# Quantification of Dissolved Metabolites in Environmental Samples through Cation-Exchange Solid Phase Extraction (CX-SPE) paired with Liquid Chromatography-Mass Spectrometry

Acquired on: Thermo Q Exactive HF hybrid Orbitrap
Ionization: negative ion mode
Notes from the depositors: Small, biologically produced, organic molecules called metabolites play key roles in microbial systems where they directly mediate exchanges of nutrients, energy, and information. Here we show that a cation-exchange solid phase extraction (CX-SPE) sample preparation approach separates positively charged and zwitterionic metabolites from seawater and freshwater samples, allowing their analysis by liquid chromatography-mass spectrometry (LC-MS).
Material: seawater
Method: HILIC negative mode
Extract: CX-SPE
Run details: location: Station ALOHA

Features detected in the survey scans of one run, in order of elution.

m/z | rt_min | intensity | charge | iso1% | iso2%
115.039 | 0.16 | 1.1e5 | - | - | -
112.014 | 0.16 | 1.0e5 | - | - | -
169.834 | 0.16 | 9.6e4 | - | - | -
122.024 | 0.16 | 8.7e4 | - | - | -
420.171 | 0.16 | 6.7e4 | - | - | -
129.030 | 0.16 | 6.7e4 | - | - | -
135.019 | 0.16 | 6.3e4 | - | - | -
117.018 | 0.17 | 4.3e5 | - | - | -
112.998 | 0.17 | 2.6e5 | - | - | -
114.019 | 0.17 | 1.5e5 | - | - | -
95.975 | 0.17 | 1.5e5 | - | - | -
239.105 | 0.17 | 1.1e5 | - | - | -
197.083 | 0.17 | 7.5e4 | - | - | -
157.011 | 0.17 | 7.2e4 | - | - | -
180.498 | 0.17 | 5.7e4 | - | - | -
226.010 | 0.17 | 5.6e4 | - | - | -
238.109 | 0.19 | 3.1e5 | - | - | -
61.002 | 0.19 | 2.0e5 | - | - | -
61.027 | 0.19 | 9.6e4 | - | - | -
120.019 | 0.19 | 9.1e4 | - | - | -
132.867 | 0.19 | 8.5e4 | - | - | -
203.094 | 0.19 | 8.1e4 | - | - | -
156.066 | 0.19 | 7.9e4 | - | - | -
126.030 | 0.19 | 6.9e4 | - | - | -
154.061 | 0.19 | 6.1e4 | - | - | -
95.024 | 0.21 | 3.9e5 | - | - | -
107.024 | 0.21 | 3.8e5 | - | - | -
110.035 | 0.21 | 3.5e5 | - | - | -
111.055 | 0.21 | 3.4e5 | - | - | -
162.067 | 0.21 | 3.3e5 | - | - | -
72.008 | 0.21 | 2.9e5 | - | - | -
98.024 | 0.21 | 2.8e5 | - | - | -
149.046 | 0.21 | 2.8e5 | - | - | -
173.083 | 0.21 | 2.8e5 | - | - | -
189.078 | 0.21 | 2.7e5 | - | - | -
121.040 | 0.21 | 2.7e5 | - | - | -
97.040 | 0.21 | 2.5e5 | - | - | -
96.008 | 0.21 | 2.5e5 | - | - | -
125.035 | 0.21 | 2.0e5 | - | - | -
161.046 | 0.21 | 1.8e5 | - | - | -
185.083 | 0.21 | 1.8e5 | - | - | -
94.029 | 0.21 | 1.8e5 | - | - | -
111.019 | 0.21 | 1.8e5 | - | - | -
152.046 | 0.21 | 1.6e5 | - | - | -
173.046 | 0.21 | 1.6e5 | - | - | -
228.089 | 0.21 | 1.6e5 | - | - | -
110.024 | 0.21 | 1.6e5 | - | - | -
174.067 | 0.21 | 1.5e5 | - | - | -
133.040 | 0.21 | 1.5e5 | - | - | -
137.035 | 0.21 | 1.4e5 | - | - | -
151.062 | 0.21 | 1.4e5 | - | - | -
165.078 | 0.21 | 1.4e5 | - | - | -
164.046 | 0.21 | 1.4e5 | - | - | -
127.050 | 0.21 | 1.4e5 | - | - | -
133.059 | 0.21 | 1.3e5 | - | - | -
140.046 | 0.21 | 1.3e5 | - | - | -
188.057 | 0.21 | 1.3e5 | - | - | -
193.073 | 0.21 | 1.3e5 | - | - | -
139.051 | 0.21 | 1.2e5 | - | - | -
137.046 | 0.21 | 1.2e5 | - | - | -
227.105 | 0.21 | 1.2e5 | - | - | -
98.035 | 0.21 | 1.2e5 | - | - | -
179.057 | 0.21 | 1.1e5 | - | - | -
205.073 | 0.21 | 1.1e5 | - | - | -
110.071 | 0.21 | 1.0e5 | - | - | -
129.091 | 0.21 | 1.0e5 | - | - | -
199.073 | 0.21 | 9.9e4 | - | - | -
146.054 | 0.21 | 9.8e4 | - | - | -
100.003 | 0.21 | 9.3e4 | - | - | -
138.030 | 0.21 | 9.1e4 | - | - | -
119.035 | 0.21 | 8.8e4 | - | - | -
123.019 | 0.21 | 8.7e4 | - | - | -
155.035 | 0.21 | 8.4e4 | - | - | -
112.039 | 0.21 | 8.4e4 | - | - | -
158.035 | 0.21 | 7.9e4 | - | - | -
101.035 | 0.21 | 7.4e4 | - | - | -
84.027 | 0.21 | 7.3e4 | - | - | -
230.105 | 0.21 | 7.3e4 | - | - | -
149.083 | 0.21 | 7.0e4 | - | - | -
146.046 | 0.21 | 7.0e4 | - | - | -
200.057 | 0.21 | 6.4e4 | - | - | -
189.089 | 0.21 | 6.4e4 | - | - | -
151.051 | 0.21 | 6.1e4 | - | - | -
159.030 | 0.21 | 5.9e4 | - | - | -
178.062 | 0.21 | 5.7e4 | - | - | -
100.960 | 0.21 | 5.6e4 | - | - | -
113.023 | 0.21 | 5.6e4 | - | - | -
123.030 | 0.21 | 5.3e4 | - | - | -
61.116 | 0.23 | 1.8e5 | - | - | -
238.128 | 0.23 | 8.0e4 | - | - | -
152.071 | 0.23 | 5.7e4 | - | - | -
139.006 | 0.24 | 3.6e5 | - | - | -
100.039 | 0.24 | 2.7e5 | - | - | -
188.939 | 0.24 | 1.4e5 | - | - | -
235.122 | 0.24 | 1.3e5 | - | - | -
227.348 | 0.24 | 1.0e5 | - | - | -
211.277 | 0.24 | 8.8e4 | - | - | -
164.035 | 0.24 | 7.1e4 | - | - | -
91.039 | 0.24 | 5.8e4 | - | - | -
167.053 | 0.26 | 1.3e5 | - | - | -
102.055 | 0.26 | 1.0e5 | - | - | -
157.086 | 0.26 | 5.7e4 | - | - | -
128.034 | 0.27 | 1.2e5 | - | - | -
165.041 | 0.27 | 8.7e4 | - | - | -
312.173 | 0.27 | 5.5e4 | - | - | -
99.019 | 0.29 | 3.2e5 | - | - | -
69.008 | 0.29 | 3.0e5 | - | - | -
135.030 | 0.31 | 1.1e5 | - | - | -
169.052 | 0.31 | 7.8e4 | - | - | -
150.030 | 0.31 | 7.2e4 | - | - | -
96.044 | 0.31 | 5.7e4 | - | - | -
162.959 | 0.36 | 1.0e5 | - | - | -
117.091 | 0.36 | 9.9e4 | - | - | -
185.045 | 0.36 | 7.7e4 | - | - | -
215.010 | 0.36 | 5.1e4 | - | - | -
337.331 | 0.37 | 7.2e4 | - | - | -
122.967 | 0.39 | 2.1e5 | - | - | -
272.019 | 0.39 | 2.1e5 | - | - | -
167.053 | 0.39 | 1.2e5 | - | - | -
152.035 | 0.39 | 5.8e4 | - | - | -
61.004 | 0.39 | 5.1e4 | - | - | -
158.126 | 0.39 | 5.1e4 | - | - | -
240.089 | 0.39 | 4.9e4 | - | - | -
114.935 | 0.40 | 4.2e5 | - | - | -
180.077 | 0.40 | 5.3e4 | - | - | -
124.001 | 0.40 | 5.1e4 | - | - | -
175.062 | 0.42 | 3.3e5 | - | - | -
144.056 | 0.42 | 3.2e5 | - | - | -
116.024 | 0.42 | 2.7e5 | - | - | -
172.062 | 0.42 | 2.6e5 | - | - | -
187.062 | 0.42 | 2.2e5 | - | - | -
198.078 | 0.42 | 2.0e5 | - | - | -
190.073 | 0.42 | 1.8e5 | - | - | -
156.056 | 0.42 | 1.3e5 | - | - | -
158.072 | 0.42 | 1.1e5 | - | - | -
211.074 | 0.42 | 9.6e4 | - | - | -
117.045 | 0.42 | 9.0e4 | - | - | -
119.035 | 0.42 | 7.7e4 | - | - | -
178.073 | 0.42 | 6.7e4 | - | - | -
125.071 | 0.42 | 6.6e4 | - | - | -
178.054 | 0.42 | 6.6e4 | - | - | -
252.101 | 0.42 | 6.5e4 | - | - | -
257.116 | 0.42 | 6.4e4 | - | - | -
255.100 | 0.42 | 5.5e4 | - | - | -
164.057 | 0.42 | 5.4e4 | - | - | -
251.106 | 0.42 | 5.0e4 | - | - | -
150.067 | 0.43 | 4.1e5 | - | - | -
100.985 | 0.43 | 4.0e5 | - | - | -
177.078 | 0.43 | 3.3e5 | - | - | -
65.997 | 0.43 | 2.9e5 | - | - | -
138.066 | 0.43 | 2.8e5 | - | - | -
96.056 | 0.43 | 2.7e5 | - | - | -
108.056 | 0.43 | 2.6e5 | - | - | -
146.072 | 0.43 | 2.5e5 | - | - | -
162.078 | 0.43 | 2.2e5 | - | - | -
67.029 | 0.43 | 2.2e5 | - | - | -
135.067 | 0.43 | 2.2e5 | - | - | -
108.019 | 0.43 | 2.0e5 | - | - | -
134.071 | 0.43 | 2.0e5 | - | - | -
161.083 | 0.43 | 2.0e5 | - | - | -
184.062 | 0.43 | 1.7e5 | - | - | -
104.024 | 0.43 | 1.7e5 | - | - | -
216.089 | 0.43 | 1.6e5 | - | - | -
174.078 | 0.43 | 1.5e5 | - | - | -
183.067 | 0.43 | 1.4e5 | - | - | -
225.089 | 0.43 | 1.4e5 | - | - | -
119.061 | 0.43 | 1.4e5 | - | - | -
158.046 | 0.43 | 1.3e5 | - | - | -
146.035 | 0.43 | 1.1e5 | - | - | -
148.062 | 0.43 | 1.1e5 | - | - | -
166.957 | 0.43 | 9.8e4 | - | - | -
193.073 | 0.43 | 8.2e4 | - | - | -
176.082 | 0.43 | 7.9e4 | - | - | -
95.060 | 0.43 | 7.8e4 | - | - | -
84.044 | 0.43 | 7.8e4 | - | - | -
189.089 | 0.43 | 6.2e4 | - | - | -
200.057 | 0.43 | 6.0e4 | - | - | -
241.085 | 0.43 | 5.7e4 | - | - | -
223.074 | 0.43 | 5.6e4 | - | - | -
76.987 | 0.45 | 1.9e5 | - | - | -
109.051 | 0.45 | 1.3e5 | - | - | -
144.975 | 0.45 | 7.0e4 | - | - | -
205.073 | 0.45 | 6.5e4 | - | - | -
76.003 | 0.45 | 5.8e4 | - | - | -
215.105 | 0.45 | 5.2e4 | - | - | -
96.976 | 0.47 | 3.4e5 | - | - | -
239.140 | 0.48 | 1.2e5 | - | - | -
250.037 | 0.50 | 2.6e5 | - | - | -
80.011 | 0.50 | 2.3e5 | - | - | -
312.012 | 0.50 | 1.0e5 | - | - | -
242.105 | 0.50 | 5.8e4 | - | - | -
197.083 | 0.50 | 5.7e4 | - | - | -
147.056 | 0.50 | 5.2e4 | - | - | -
96.976 | 0.53 | 3.0e5 | - | - | -
229.063 | 0.53 | 7.7e4 | - | - | -
227.314 | 0.53 | 6.0e4 | - | - | -
167.053 | 0.55 | 1.3e5 | - | - | -
212.020 | 0.57 | 8.2e4 | - | - | -
140.071 | 0.58 | 8.0e4 | - | - | -
250.145 | 0.60 | 5.9e4 | - | - | -
